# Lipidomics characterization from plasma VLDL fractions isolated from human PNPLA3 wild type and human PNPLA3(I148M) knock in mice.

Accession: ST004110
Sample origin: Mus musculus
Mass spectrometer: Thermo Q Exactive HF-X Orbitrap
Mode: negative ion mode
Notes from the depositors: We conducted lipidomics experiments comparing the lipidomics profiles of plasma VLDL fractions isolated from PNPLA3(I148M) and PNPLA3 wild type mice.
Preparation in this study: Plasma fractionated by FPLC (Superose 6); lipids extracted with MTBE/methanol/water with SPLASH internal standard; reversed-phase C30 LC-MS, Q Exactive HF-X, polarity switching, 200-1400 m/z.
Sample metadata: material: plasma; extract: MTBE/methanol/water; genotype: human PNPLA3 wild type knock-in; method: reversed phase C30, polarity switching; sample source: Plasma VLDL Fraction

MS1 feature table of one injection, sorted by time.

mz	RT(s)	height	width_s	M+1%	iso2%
333.9385	1326	1.0e5	20	-	-
497.4403	1327	8.9e4	16	-	-
243.0605	1327	8.6e4	28	-	-
715.6135	1327	6.7e4	13	-	-
654.6123	1327	1.1e5	38	-	-
208.0725	1327	1.0e5	18	-	-
227.0282	1328	9.1e4	24	-	-
231.0487	1328	8.3e4	10	-	-
267.0106	1328	7.9e4	8	-	-
507.2079	1330	1.7e5	61	-	-
248.7305	1330	1.4e5	6	-	-
385.1345	1330	9.6e4	9	-	-
836.8159	1331	1.1e5	39	-	-
697.6606	1331	9.7e4	21	-	-
763.7554	1331	7.2e4	8	-	-
492.8564	1332	1.3e5	45	-	-
375.1645	1332	7.9e4	10	-	-
570.8906	1333	1.1e5	33	-	-
239.1293	1333	1.0e5	11	-	-
669.6293	1333	8.7e4	23	-	-
678.6866	1333	8.5e4	6	-	-
892.8790	1333	8.5e4	5	-	-
471.1465	1333	7.5e4	9	-	-
570.5173	1334	1.9e5	48	-	-
852.9649	1334	1.6e5	64	-	-
249.0098	1334	1.4e5	6	-	-
264.9345	1334	1.2e5	6	-	-
315.0820	1334	1.1e5	26	-	-
249.1168	1334	9.4e4	12	-	-
230.0415	1334	8.4e4	40	-	-
510.8822	1335	1.1e5	11	-	-
664.6709	1335	9.9e4	19	-	-
421.9429	1335	1.0e5	11	-	-
765.7342	1335	9.8e4	12	-	-
584.8412	1336	1.1e5	6	-	-
553.5031	1336	9.4e4	6	-	-
854.9622	1336	9.2e4	12	-	-
286.0270	1336	8.3e4	7	-	-
344.0910	1337	1.1e5	33	-	-
715.6159	1337	9.3e4	5	-	-
247.7947	1337	8.5e4	13	-	-
212.9877	1338	1.2e5	15	-	-
250.1602	1338	1.1e5	15	-	-
334.9975	1338	7.5e4	6	-	-
690.9558	1339	2.0e5	70	-	-
472.9364	1339	1.5e5	32	-	-
524.5137	1339	1.3e5	14	-	-
383.3537	1339	1.1e5	9	-	-
399.1504	1339	9.4e4	11	-	-
653.6089	1340	2.0e5	72	-	-
556.8712	1340	1.4e5	42	-	-
709.6743	1340	1.2e5	8	-	-
542.8557	1340	1.1e5	4	-	-
371.9016	1340	1.0e5	25	-	-
733.7456	1340	1.0e5	14	-	-
680.6657	1340	9.9e4	24	-	-
237.0879	1340	9.3e4	5	-	-
490.8589	1340	9.0e4	12	-	-
378.9188	1340	8.6e4	13	-	-
557.5032	1341	1.3e5	47	-	-
622.6235	1341	1.0e5	4	-	-
652.6339	1341	9.0e4	22	-	-
286.1160	1342	9.6e4	14	-	-
232.9319	1343	1.9e5	17	-	-
636.6395	1343	1.1e5	44	-	-
426.9511	1343	1.1e5	28	-	-
225.8971	1343	1.0e5	9	-	-
725.6935	1343	8.8e4	12	-	-
947.9359	1343	8.6e4	9	-	-
249.1498	1344	1.1e5	54	-	-
594.9638	1344	9.5e4	13	-	-
394.9761	1344	9.0e4	5	-	-
456.8980	1344	1.1e5	18	-	-
247.7949	1344	9.6e4	7	-	-
863.8439	1345	2.0e5	47	-	-
613.5668	1345	1.2e5	79	-	-
342.0536	1345	9.6e4	10	-	-
737.5813	1345	7.9e4	6	-	-
264.9345	1348	1.3e5	18	-	-
708.6975	1348	1.3e5	20	-	-
798.6078	1348	1.2e5	19	-	-
553.5034	1348	1.1e5	9	-	-
323.0363	1349	7.7e4	6	-	-
586.8380	1350	9.3e4	6	-	-
201.1131	1351	9.8e4	56	-	-
224.9577	1352	1.9e5	33	-	-
529.4722	1352	1.5e5	23	-	-
669.6294	1352	1.2e5	28	-	-
506.8727	1352	1.0e5	59	-	-
257.1256	1352	1.0e5	21	-	-
594.5928	1352	5.8e4	9	-	-
484.4460	1353	7.1e4	8	-	-
486.4237	1353	1.6e5	36	-	-
294.1795	1353	1.6e5	27	-	-
836.8156	1353	1.3e5	27	-	-
466.9449	1353	1.1e5	31	-	-
250.9808	1353	1.1e5	52	-	-
249.2189	1353	9.3e4	16	-	-
230.0416	1353	9.2e4	14	-	-
542.8560	1353	6.6e4	3	-	-
